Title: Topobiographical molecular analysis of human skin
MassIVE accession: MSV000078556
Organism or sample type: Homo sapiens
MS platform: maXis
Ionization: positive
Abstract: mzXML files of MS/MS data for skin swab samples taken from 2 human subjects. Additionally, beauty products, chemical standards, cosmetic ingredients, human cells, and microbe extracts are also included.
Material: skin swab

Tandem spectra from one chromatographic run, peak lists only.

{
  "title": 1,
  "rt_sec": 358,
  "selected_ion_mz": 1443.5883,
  "mz": [1443.605, 1440.644, 1439.665, 1386.611, 1384.586, 1383.575, 1325.577, 1324.573, 1323.551, 1264.536, 1263.565, 1204.503, 1144.483, 325.156],
  "int": [999, 85, 109, 103, 218, 221, 85, 91, 145, 97, 124, 100, 85, 82]
}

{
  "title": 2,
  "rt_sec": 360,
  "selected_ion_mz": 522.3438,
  "mz": [519.827, 511.315, 504.341, 485.323, 479.245, 469.331, 277.217, 275.208, 184.073, 177.112, 163.076, 125.001, 105.069, 104.106],
  "int": [556, 313, 322, 313, 322, 287, 304, 478, 999, 522, 356, 382, 374, 713]
}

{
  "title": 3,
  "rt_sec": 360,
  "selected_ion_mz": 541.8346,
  "mz": [539.865, 539.366, 533.830, 533.330, 531.361, 530.850, 523.319, 521.371, 505.353, 503.338, 474.791, 293.177, 245.137, 233.188],
  "int": [462, 999, 388, 328, 440, 343, 328, 261, 276, 350, 328, 254, 298, 276]
}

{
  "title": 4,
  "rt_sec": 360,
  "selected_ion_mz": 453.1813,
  "mz": [453.187, 451.300, 389.215, 355.225, 327.239, 295.223, 295.074, 285.144, 277.214, 265.211, 165.089, 144.076, 133.085, 121.062],
  "int": [999, 76, 54, 42, 43, 67, 64, 48, 73, 49, 64, 40, 48, 60]
}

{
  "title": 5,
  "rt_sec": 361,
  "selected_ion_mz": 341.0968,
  "mz": [339.104, 318.196, 279.230, 278.217, 257.976, 242.192, 209.158, 166.133, 163.075, 159.035, 143.106, 142.047, 117.071, 105.033],
  "int": [146, 55, 60, 58, 53, 53, 55, 77, 999, 60, 58, 55, 55, 365]
}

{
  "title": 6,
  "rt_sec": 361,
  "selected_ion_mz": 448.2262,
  "mz": [431.197, 361.242, 330.174, 323.191, 273.127, 261.179, 181.154, 164.077, 163.075, 157.106, 149.059, 111.041, 109.060, 105.033],
  "int": [112, 93, 101, 93, 97, 97, 101, 310, 999, 93, 227, 89, 89, 485]
}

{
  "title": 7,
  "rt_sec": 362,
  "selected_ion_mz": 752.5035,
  "mz": [752.513, 736.491, 735.490, 664.304, 484.236, 439.735, 432.941, 424.207, 423.671, 365.138, 352.047, 233.190, 177.110, 159.083],
  "int": [999, 97, 148, 60, 90, 53, 56, 60, 53, 70, 53, 66, 74, 51]
}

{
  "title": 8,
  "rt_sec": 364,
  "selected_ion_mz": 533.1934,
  "mz": [521.146, 504.139, 503.136, 400.114, 399.111, 381.100, 364.124, 363.130, 362.128, 301.109, 163.075, 105.033],
  "int": [33, 36, 132, 23, 96, 55, 25, 109, 999, 23, 126, 126]
}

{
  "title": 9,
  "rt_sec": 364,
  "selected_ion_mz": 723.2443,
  "mz": [707.400, 384.115, 383.108, 382.111, 381.190, 381.109, 379.152, 163.075],
  "int": [20, 41, 111, 208, 22, 999, 28, 28]
}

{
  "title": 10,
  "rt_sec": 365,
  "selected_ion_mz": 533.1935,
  "mz": [521.147, 504.141, 503.137, 400.116, 399.111, 382.104, 381.100, 364.123, 363.130, 362.128, 163.075, 105.033],
  "int": [36, 40, 141, 23, 92, 26, 62, 27, 95, 999, 98, 130]
}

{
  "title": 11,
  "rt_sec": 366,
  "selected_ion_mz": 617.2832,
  "mz": [615.262, 600.408, 449.226, 439.358, 438.354, 435.242, 403.220, 378.196, 215.058, 178.090, 177.087, 163.074, 106.039, 105.030],
  "int": [541, 524, 589, 835, 900, 541, 541, 934, 491, 754, 786, 999, 704, 983]
}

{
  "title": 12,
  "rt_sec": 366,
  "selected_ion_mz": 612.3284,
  "mz": [577.303, 473.270, 402.218, 401.214, 378.198, 377.196, 274.179, 273.169, 201.110, 178.096, 177.090, 111.043, 106.034, 105.032],
  "int": [417, 206, 145, 635, 248, 526, 167, 284, 184, 170, 999, 203, 184, 328]
}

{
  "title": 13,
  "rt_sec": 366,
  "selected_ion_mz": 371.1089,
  "mz": [369.117, 315.051, 314.055, 309.094, 293.028, 253.018, 233.223, 203.174, 163.075, 150.979, 134.988, 107.039, 106.037, 105.033],
  "int": [98, 72, 66, 119, 115, 131, 57, 86, 999, 74, 84, 76, 205, 817]
}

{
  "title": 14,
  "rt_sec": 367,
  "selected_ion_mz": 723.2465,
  "mz": [384.111, 383.110, 382.112, 381.110],
  "int": [48, 117, 230, 999]
}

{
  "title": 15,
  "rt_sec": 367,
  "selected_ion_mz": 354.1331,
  "mz": [354.137, 351.331, 319.225, 304.071, 294.121, 293.115, 286.058, 253.088, 237.057, 199.114, 164.077, 163.075, 106.035, 105.033],
  "int": [999, 69, 72, 127, 65, 160, 72, 82, 72, 78, 69, 415, 65, 392]
}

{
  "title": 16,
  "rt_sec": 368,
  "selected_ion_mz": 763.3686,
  "mz": [760.223, 745.512, 501.262, 437.080, 435.088, 422.281, 422.233, 421.230, 419.177, 377.117, 366.133, 365.130, 179.002, 163.075],
  "int": [86, 99, 81, 126, 131, 91, 205, 999, 86, 121, 86, 118, 136, 210]
}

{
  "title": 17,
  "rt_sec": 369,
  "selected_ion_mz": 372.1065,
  "mz": [372.110, 370.114, 370.073, 362.736, 354.334, 337.307, 310.102, 309.094, 293.033, 253.053, 215.009, 164.079, 163.075, 105.034],
  "int": [321, 506, 95, 102, 146, 99, 95, 143, 83, 80, 80, 140, 999, 786]
}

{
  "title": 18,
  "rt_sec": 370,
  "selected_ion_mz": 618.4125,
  "mz": [615.341, 601.417, 600.408, 457.370, 456.369, 439.359, 438.357, 390.338, 365.142, 321.243, 256.162, 138.089, 137.133, 126.098],
  "int": [143, 139, 248, 135, 207, 432, 999, 109, 176, 143, 109, 188, 113, 113]
}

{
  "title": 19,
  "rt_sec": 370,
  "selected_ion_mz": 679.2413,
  "mz": [367.140, 366.138, 365.136, 338.107, 337.205, 337.104],
  "int": [34, 232, 999, 119, 50, 510]
}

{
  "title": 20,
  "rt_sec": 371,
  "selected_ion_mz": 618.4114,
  "mz": [615.357, 601.412, 600.406, 457.363, 456.365, 439.360, 438.356, 365.136, 337.100, 322.246, 317.211, 153.096, 138.090, 135.115],
  "int": [87, 106, 237, 101, 219, 282, 999, 78, 71, 99, 101, 75, 162, 85]
}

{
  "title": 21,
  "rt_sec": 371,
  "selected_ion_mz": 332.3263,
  "mz": [332.329, 330.190, 323.055, 296.279, 288.113, 262.178, 255.107, 240.263, 181.125, 150.062, 149.059, 117.062, 105.033, 92.057],
  "int": [834, 60, 76, 66, 58, 58, 58, 84, 55, 257, 999, 55, 517, 58]
}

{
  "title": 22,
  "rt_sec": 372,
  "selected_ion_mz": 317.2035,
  "mz": [317.207, 298.165, 264.241, 263.235, 226.077, 221.228, 219.177, 200.103, 177.092, 150.060, 149.059, 147.121, 106.036, 105.034],
  "int": [999, 66, 86, 202, 66, 62, 64, 62, 182, 298, 856, 113, 111, 588]
}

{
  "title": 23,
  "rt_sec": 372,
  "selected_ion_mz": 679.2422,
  "mz": [677.470, 677.426, 659.434, 537.344, 367.138, 366.141, 365.135, 338.108, 337.201, 337.104, 319.187, 317.204, 149.061, 107.086],
  "int": [27, 23, 21, 24, 60, 194, 999, 120, 44, 535, 25, 26, 45, 22]
}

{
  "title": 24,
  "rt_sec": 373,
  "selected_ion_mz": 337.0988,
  "mz": [335.125, 313.145, 299.013, 213.107, 209.066, 199.033, 193.084, 169.960, 158.988, 128.986, 128.064, 111.079, 105.040, 98.987],
  "int": [999, 146, 146, 146, 153, 165, 159, 134, 172, 146, 146, 140, 146, 165]
}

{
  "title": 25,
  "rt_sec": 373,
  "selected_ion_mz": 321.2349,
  "mz": [321.238, 304.231, 303.228, 282.258, 279.153, 263.235, 256.131, 249.177, 245.227, 213.098, 199.167, 193.156, 121.099, 105.069],
  "int": [999, 72, 60, 77, 58, 253, 58, 63, 135, 58, 60, 58, 112, 58]
}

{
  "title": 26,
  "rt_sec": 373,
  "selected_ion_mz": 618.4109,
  "mz": [602.418, 601.411, 600.411, 456.367, 440.364, 439.361, 438.358, 408.347, 365.132, 337.206, 322.240, 321.239, 139.093, 138.091],
  "int": [109, 320, 616, 325, 112, 622, 999, 104, 115, 118, 141, 492, 170, 380]
}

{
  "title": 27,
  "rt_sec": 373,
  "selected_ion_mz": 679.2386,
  "mz": [677.415, 677.380, 533.323, 491.267, 485.336, 457.337, 367.139, 366.139, 365.135, 339.117, 338.107, 337.208, 337.103, 319.197],
  "int": [31, 43, 23, 22, 21, 21, 77, 329, 999, 30, 127, 44, 454, 39]
}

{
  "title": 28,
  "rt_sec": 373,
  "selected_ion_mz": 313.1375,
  "mz": [296.167, 277.217, 263.239, 245.221, 193.157, 183.137, 150.028, 149.059, 149.022, 147.118, 109.103, 105.034, 95.084, 91.054],
  "int": [53, 75, 55, 89, 87, 53, 138, 999, 641, 78, 60, 191, 53, 329]
}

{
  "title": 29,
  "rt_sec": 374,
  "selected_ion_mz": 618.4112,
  "mz": [601.414, 600.413, 457.374, 456.367, 439.358, 438.356, 420.346, 365.133, 338.107, 337.106, 321.244, 261.107, 138.091, 126.089],
  "int": [203, 421, 67, 242, 315, 999, 122, 87, 81, 168, 58, 72, 156, 65]
}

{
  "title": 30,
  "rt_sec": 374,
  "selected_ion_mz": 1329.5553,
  "mz": [1325.614, 1270.543, 1269.555, 1210.542, 1150.519, 1149.501, 1091.489, 1089.491, 1031.487, 1029.471, 909.394, 245.128, 223.146, 183.116],
  "int": [712, 493, 917, 520, 424, 999, 424, 930, 424, 575, 424, 397, 507, 397]
}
